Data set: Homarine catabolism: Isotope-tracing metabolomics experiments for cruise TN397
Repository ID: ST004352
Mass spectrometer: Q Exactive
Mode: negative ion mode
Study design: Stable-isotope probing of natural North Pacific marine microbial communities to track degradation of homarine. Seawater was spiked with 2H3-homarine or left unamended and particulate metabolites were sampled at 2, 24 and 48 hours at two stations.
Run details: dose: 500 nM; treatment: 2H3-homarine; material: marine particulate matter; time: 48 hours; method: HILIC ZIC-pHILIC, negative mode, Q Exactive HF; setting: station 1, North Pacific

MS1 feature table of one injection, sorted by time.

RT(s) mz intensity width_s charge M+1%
1370 263.9119 4.8e4 29 - -
1370 153.0661 4.1e4 19 - -
1371 122.0713 3.8e4 10 - -
1372 218.0679 4.9e4 12 - -
1372 99.0269 4.4e4 9 - -
1372 96.0317 4.1e4 13 - -
1373 61.0087 1.3e5 14 - -
1373 61.0430 4.7e4 6 - -
1374 148.0619 3.9e4 8 - -
1375 61.0368 7.1e4 15 - -
1375 107.0368 6.5e4 15 - -
1375 103.0290 3.9e4 14 - -
1375 226.8847 3.8e4 7 - -
1376 82.9598 5.6e4 41 - -
1376 176.0652 3.8e4 10 - -
1377 97.0396 4.6e5 62 - -
1377 99.0552 6.3e4 24 - -
1377 68.0242 5.1e4 7 - -
1377 178.0728 4.1e4 10 - -
1378 61.0032 1.2e5 9 - -
1379 208.9495 6.5e4 47 - -
1379 194.0564 3.7e4 10 - -
1380 181.0725 4.1e4 8 - -
1382 124.0142 4.3e4 24 - -
1382 126.0663 3.5e4 7 - -
1383 140.0456 2.4e5 23 - -
1383 203.0934 6.3e4 19 - -
1383 61.9695 4.5e4 7 - -
1383 211.9119 3.7e4 18 - -
1383 143.0704 3.6e4 8 - -
1383 154.0249 3.5e4 6 - -
1384 82.9598 6.6e4 21 - -
1384 115.0057 3.5e4 6 - -
1385 171.1383 4.2e4 9 - -
1386 146.0463 4.8e4 30 - -
1388 127.0502 1.7e5 31 - -
1388 191.0932 7.2e4 44 - -
1388 199.0620 5.7e4 58 - -
1388 176.0823 4.8e4 49 - -
1388 246.0996 4.3e4 9 - -
